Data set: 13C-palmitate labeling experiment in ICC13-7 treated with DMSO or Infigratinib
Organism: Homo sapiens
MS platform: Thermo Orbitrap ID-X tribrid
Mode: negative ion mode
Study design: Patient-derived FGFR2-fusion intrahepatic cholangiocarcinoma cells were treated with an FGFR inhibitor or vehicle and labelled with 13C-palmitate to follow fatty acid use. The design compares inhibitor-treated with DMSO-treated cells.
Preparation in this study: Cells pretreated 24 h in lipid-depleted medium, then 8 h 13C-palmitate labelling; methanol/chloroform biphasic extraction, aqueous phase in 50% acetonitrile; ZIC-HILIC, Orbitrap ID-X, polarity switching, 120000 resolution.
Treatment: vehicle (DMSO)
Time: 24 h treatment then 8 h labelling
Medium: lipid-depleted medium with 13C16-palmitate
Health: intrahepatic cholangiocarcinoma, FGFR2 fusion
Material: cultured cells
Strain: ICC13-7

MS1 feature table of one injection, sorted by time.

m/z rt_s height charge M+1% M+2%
140.006 139 7.4e5 - - -
115.077 139 6.7e5 - - -
238.932 139 3.7e5 - - -
98.956 139 3.5e5 - - -
163.076 139 2.9e5 - - -
79.957 139 2.8e5 - - -
159.066 139 1.6e5 - - -
212.051 139 1.5e5 - - -
243.180 139 1.4e5 - - -
118.927 139 1.4e5 - - -
213.078 139 1.2e5 - - -
213.113 139 1.0e5 - - -
157.124 140 9.4e5 - - -
129.093 140 5.7e5 - - -
202.081 140 5.1e5 - - -
131.071 140 3.1e5 - - -
197.061 140 2.9e5 - - -
168.030 140 1.8e5 - - -
101.061 140 1.1e5 - - -
333.091 141 1.2e6 1 16 -
96.961 141 4.3e5 - - -
145.087 141 4.3e5 - - -
138.029 141 3.4e5 - - -
149.061 141 1.7e5 - - -
96.977 141 1.1e5 - - -
147.085 142 1.0e6 - - -
242.176 143 1.2e6 - - -
231.124 143 1.1e5 - - -
187.098 144 8.5e5 1 9 -
173.082 144 3.3e5 - - -
131.071 144 3.2e5 - - -
161.082 144 1.0e5 - - -
171.014 144 1.0e5 - - -
173.046 144 9.9e4 - - -
184.991 146 3.1e5 - - -
138.020 146 2.1e5 - - -
211.064 146 1.8e5 - - -
192.981 146 1.3e5 - - -
591.201 146 1.2e5 - - -
219.081 146 1.1e5 - - -
129.092 146 1.8e6 - - -
179.035 146 6.4e5 1 8 -
153.023 146 6.4e5 - - -
131.071 146 5.8e5 - - -
151.040 146 5.6e5 1 11 -
217.042 148 7.7e5 1 16 -
165.056 148 5.1e5 - - -
173.082 148 3.6e5 - - -
147.066 148 3.2e5 - - -
229.144 148 2.5e5 - - -
231.160 148 2.0e5 - - -
295.102 148 1.4e5 - - -
225.077 148 1.1e5 - - -
157.087 149 7.1e5 1 9 -
192.981 149 5.7e5 - - -
195.103 149 2.5e5 - - -
187.061 149 1.3e5 - - -
189.113 150 9.2e5 1 9 -
173.118 150 7.2e5 1 6 -
157.124 150 5.4e5 - - -
251.071 150 4.5e5 - - -
240.026 150 1.9e5 - - -
187.134 150 1.4e5 - - -
165.092 150 1.1e5 - - -
113.061 151 5.0e5 1 5 10
159.103 151 3.9e5 1 12 -
153.023 152 5.9e5 - - -
85.030 152 5.8e5 - - -
145.087 152 3.3e5 - - -
131.071 152 3.1e5 - - -
170.068 152 2.6e5 2 19 -
141.056 152 1.9e5 - - -
228.160 152 1.8e5 - - -
339.145 152 1.7e5 - - -
157.051 152 1.3e5 - - -
195.103 152 1.2e5 - - -
229.054 152 1.0e5 - - -
175.043 153 1.1e6 - - -
185.082 153 2.2e5 - - -
113.061 153 1.9e5 1 12 -
129.092 154 1.4e6 1 11 -
96.960 154 9.8e5 - - -
143.071 154 9.3e5 1 8 -
202.108 154 1.8e5 - - -
183.103 154 1.4e5 - - -
116.929 155 1.8e6 - - -
143.108 155 1.2e6 - - -
149.061 155 5.6e5 - - -
175.043 155 4.5e5 - - -
157.123 155 2.7e5 - - -
129.092 156 1.3e6 - - -
143.071 156 8.0e5 1 9 -
153.023 156 4.2e5 - - -
187.098 156 3.7e5 1 12 -
206.082 156 3.4e5 - - -
127.076 156 2.8e5 - - -
169.087 156 2.8e5 - - -
189.113 156 1.8e5 - - -
208.089 156 1.5e5 - - -
100.986 156 1.2e5 - - -
205.043 156 1.1e5 - - -
206.997 156 1.0e5 - - -
134.895 157 1.3e6 - - -
172.098 157 1.2e6 1 15 -
143.071 157 6.5e5 - - -
159.066 157 5.0e5 1 8 -
178.087 157 2.1e5 1 16 -
121.029 159 1.8e6 1 6 -
185.118 159 5.5e5 1 13 -
135.045 159 3.7e5 1 12 -
127.077 159 3.4e5 - - -
173.101 159 2.5e5 1 5 30
199.098 159 2.2e5 - - -
114.031 159 1.8e5 1 13 -
194.906 159 1.7e5 - - -
253.121 159 1.5e5 - - -
135.895 159 1.4e5 - - -
143.108 159 1.7e6 - - -
116.929 159 1.6e6 - - -
174.105 159 1.4e6 1 5 -
129.056 159 1.3e6 - - -
145.087 159 3.1e5 - - -
141.924 159 2.8e5 - - -
130.087 159 2.3e5 - - -
173.082 159 2.2e5 - - -
131.071 159 1.9e5 - - -
133.087 159 1.1e5 - - -
124.991 161 1.8e6 1 2 -
76.970 161 1.6e6 - - -
175.043 161 1.2e6 - - -
185.118 161 6.2e5 1 11 -
117.929 161 5.7e5 - - -
114.031 161 4.1e5 1 6 -
127.076 161 3.1e5 - - -
187.098 161 3.0e5 - - -
125.024 161 2.4e5 - - -
305.116 161 1.7e5 - - -
97.066 161 1.3e5 - - -
129.056 162 1.6e6 - - -
134.895 162 5.5e5 - - -
156.996 162 5.0e5 1 4 3
171.114 162 1.4e5 1 13 -
126.936 163 1.2e6 1 3 9
143.071 163 4.0e5 - - -
125.024 163 2.8e5 - - -
205.981 163 2.5e5 - - -
157.087 163 2.0e5 - - -
216.854 163 1.7e5 - - -
80.965 163 1.0e5 - - -
126.936 164 1.7e6 1 2 89
172.098 164 1.6e6 - - -
143.108 164 4.5e5 - - -
131.071 164 4.1e5 1 17 1
174.105 164 3.0e5 - - -
176.021 164 2.8e5 - - -
145.087 164 2.7e5 - - -
193.108 164 1.0e5 - - -
354.052 165 1.4e6 - - -
82.946 165 9.4e5 - - -
131.071 165 8.7e5 1 8 1
84.943 165 6.0e5 - - -
115.051 165 4.2e5 - - -
156.996 165 3.7e5 1 6 4
130.930 165 3.0e5 - - -
187.098 165 2.7e5 - - -
117.056 165 2.6e5 - - -
128.018 165 2.3e5 - - -
103.076 165 2.2e5 - - -
171.114 165 1.7e5 - - -
115.077 165 1.4e5 - - -
135.945 165 1.3e5 - - -
118.927 165 1.0e5 - - -
139.007 166 6.8e5 - - -
134.895 166 4.5e5 - - -
175.043 166 3.4e5 - - -
157.051 166 2.4e5 1 6 -
130.930 166 2.2e5 - - -
171.066 166 2.1e5 1 11 -
124.991 166 2.1e5 - - -
126.936 167 1.8e6 - - -
134.895 167 1.1e6 - - -
204.034 167 1.0e6 1 8 5
131.071 167 9.2e5 1 7 -
87.045 167 7.8e5 - - -
114.031 167 5.0e5 - - -
158.082 167 1.8e5 - - -
273.128 167 1.6e5 - - -
133.051 167 1.5e5 - - -
103.040 167 1.2e5 - - -
169.018 167 1.1e5 - - -
149.061 167 1.0e5 - - -
198.036 167 1.0e5 - - -
153.982 167 9.8e4 - - -
131.071 168 2.9e5 - - -
129.056 168 2.8e5 1 8 -
175.044 168 2.3e5 - - -
134.895 170 1.2e6 - - -
139.007 170 1.1e6 - - -
126.936 170 1.0e6 - - -
117.056 170 9.7e5 1 6 -
128.018 170 8.2e5 1 4 3
159.103 170 6.2e5 1 12 -
176.021 170 5.5e5 2 16 -
355.045 170 3.5e5 1 25 -
124.991 170 2.9e5 - - -
99.045 170 2.6e5 - - -
157.123 170 2.4e5 - - -
187.098 170 2.3e5 - - -
157.087 170 2.2e5 - - -
137.026 170 2.1e5 - - -
158.082 170 2.1e5 1 8 -
214.145 170 1.9e5 - - -
103.076 170 1.6e5 - - -
355.056 170 1.5e5 - - -
94.982 170 1.3e5 - - -
147.030 170 1.3e5 - - -
231.110 170 1.2e5 - - -
220.028 170 1.1e5 - - -
158.912 170 1.0e5 - - -
137.024 170 1.2e6 1 18 1
116.929 170 9.8e5 - - -
143.108 170 6.9e5 - - -
172.098 170 6.7e5 - - -
103.040 170 3.0e5 - - -
153.982 170 2.9e5 - - -
159.103 170 2.8e5 - - -
173.082 170 2.0e5 - - -
71.050 172 4.2e5 - - -
153.023 172 3.0e5 - - -
83.050 172 1.7e5 - - -
147.030 172 1.6e5 - - -
285.171 172 1.5e5 1 24 -
135.895 172 1.5e5 - - -
249.023 172 1.2e5 - - -
141.056 172 1.1e5 - - -
137.024 173 1.0e6 - - -
116.928 173 9.0e5 - - -
159.103 173 7.9e5 1 10 -
172.099 173 2.0e5 - - -
74.991 174 1.3e6 - - -
212.075 174 8.9e5 - - -
182.013 174 7.1e5 - - -
139.007 174 4.8e5 - - -
176.021 174 3.7e5 - - -
187.098 174 2.4e5 - - -
157.037 174 1.1e5 - - -
123.045 174 1.0e5 - - -
175.098 175 2.2e5 1 8 -
141.924 175 2.1e5 - - -
131.071 175 1.7e5 - - -
147.066 175 1.6e5 - - -
117.929 175 1.1e5 - - -
192.067 176 8.0e5 - - -
190.054 176 6.0e5 1 13 6
149.001 176 5.1e5 1 5 -
93.001 176 4.1e5 - - -
159.103 176 3.2e5 - - -
192.061 176 2.3e5 1 6 14
92.022 176 1.7e5 - - -
163.060 176 1.6e5 - - -
158.082 176 1.5e5 - - -
200.039 176 1.4e5 - - -
194.906 176 1.2e5 - - -
215.038 176 1.0e5 - - -
155.108 176 9.8e4 - - -
116.929 177 1.5e6 - - -
137.025 177 1.2e6 - - -
101.061 177 8.9e5 - - -
118.927 177 1.0e5 - - -
172.007 177 9.9e4 - - -
149.001 178 5.4e5 1 4 -
131.071 178 4.3e5 - - -
102.064 178 1.8e5 1 7 -
153.023 178 1.5e5 - - -
179.012 178 1.2e5 - - -
126.002 178 1.0e5 - - -
117.929 179 5.7e5 1 6 -
136.892 179 4.3e5 - - -
193.070 179 3.2e5 - - -
135.945 179 1.6e5 - - -
169.992 179 1.5e5 - - -
121.029 181 1.8e6 1 5 -
190.054 181 1.1e6 1 7 3
172.098 181 5.6e5 - - -
207.069 181 4.1e5 - - -
183.012 181 3.1e5 - - -
115.077 181 2.8e5 1 7 -
189.113 181 1.4e5 1 15 -
272.136 181 1.1e5 - - -
183.016 181 1.8e6 1 20 4
175.043 181 1.3e6 - - -
134.895 181 7.5e5 - - -
131.071 181 4.8e5 - - -
115.040 181 2.8e5 - - -
117.929 181 2.5e5 1 14 -
128.933 181 2.1e5 - - -
141.924 181 2.0e5 - - -
171.103 181 1.9e5 - - -
149.987 183 1.2e6 - - -
281.938 183 8.1e5 1 12 -
117.056 183 6.4e5 - - -
115.078 183 2.7e5 - - -
114.934 183 2.4e5 - - -
174.105 183 1.8e5 1 11 -
103.040 183 1.7e5 - - -
113.024 183 1.6e5 1 12 -
163.060 183 1.5e5 - - -
365.033 183 1.4e5 - - -
153.023 183 1.1e5 - - -
116.929 184 1.7e6 - - -
134.895 184 1.4e6 - - -
117.056 184 5.1e5 - - -
113.024 184 2.2e5 1 9 -
159.066 184 2.2e5 - - -
76.970 185 1.4e6 - - -
183.016 185 1.4e6 1 2 5
187.098 185 2.8e5 - - -
147.066 185 1.9e5 - - -
85.041 185 1.8e5 - - -
137.025 186 7.0e5 1 2 -
131.071 187 2.7e5 - - -
87.045 187 2.5e5 - - -
185.118 187 1.6e5 - - -
116.930 187 1.0e5 - - -
117.056 189 1.4e6 1 5 -
129.056 189 1.0e6 - - -
172.098 189 4.2e5 - - -
136.892 189 3.9e5 - - -
143.108 189 2.5e5 - - -
141.924 189 2.1e5 - - -
158.082 190 2.0e5 1 9 -
133.992 190 1.7e5 - - -
115.078 190 1.4e5 - - -
248.023 192 3.8e5 1 9 -
145.051 192 1.5e5 - - -
159.103 194 6.5e5 1 9 -
172.062 194 6.2e5 1 10 -
198.036 194 4.1e5 - - -
149.987 194 2.5e5 - - -
147.066 194 2.2e5 - - -
143.071 194 1.6e5 - - -
129.092 194 1.6e5 - - -
136.991 194 1.1e5 - - -
116.929 195 1.1e6 - - -
134.895 195 4.6e5 - - -
175.043 196 1.2e6 - - -
178.051 196 1.1e6 1 17 -
172.062 196 1.1e6 1 6 -
192.067 196 8.4e5 - - -
159.103 196 7.0e5 1 9 -
136.892 196 4.1e5 - - -
169.018 196 3.0e5 - - -
241.073 196 2.5e5 1 13 -
103.040 196 2.0e5 - - -
115.076 197 6.5e5 - - -
129.056 197 2.8e5 - - -
192.067 197 2.5e5 - - -
76.970 198 1.4e6 - - -
134.895 198 1.4e6 - - -
204.070 198 1.2e6 - - -
73.030 198 5.3e5 - - -
159.066 198 2.6e5 - - -
143.108 198 2.5e5 - - -
371.059 198 2.2e5 1 23 -
99.009 198 1.3e5 1 9 9
127.076 198 1.2e5 - - -
200.129 198 1.0e5 - - -
82.954 200 1.1e6 - - -
137.024 200 6.9e5 - - -
209.046 200 4.7e5 1 9 -
99.926 200 1.8e5 - - -
134.895 201 3.5e5 - - -
137.025 201 2.4e5 - - -
234.081 203 1.6e6 1 10 -
134.895 203 1.3e6 - - -
101.061 203 9.7e5 - - -
129.056 203 9.4e5 1 7 -
236.087 203 8.7e5 - - -
146.028 203 5.6e5 1 4 3
174.023 203 2.8e5 - - -
227.997 203 1.8e5 - - -
79.957 203 1.4e5 - - -
96.970 203 1.3e5 - - -
122.061 203 1.3e5 - - -
243.146 203 1.1e5 - - -
143.035 203 9.9e4 - - -
175.043 203 1.0e6 - - -
192.067 203 8.1e5 - - -
176.039 203 6.9e5 - - -
117.929 203 5.5e5 - - -
186.063 205 1.9e6 - - -
192.049 205 6.6e5 1 15 -
145.087 205 5.2e5 1 9 -
103.040 205 5.0e5 - - -
127.076 205 4.4e5 - - -
143.057 205 4.4e5 - - -
303.142 205 3.7e5 - - -
159.066 205 3.6e5 - - -
259.076 205 3.4e5 - - -
190.054 205 3.1e5 - - -
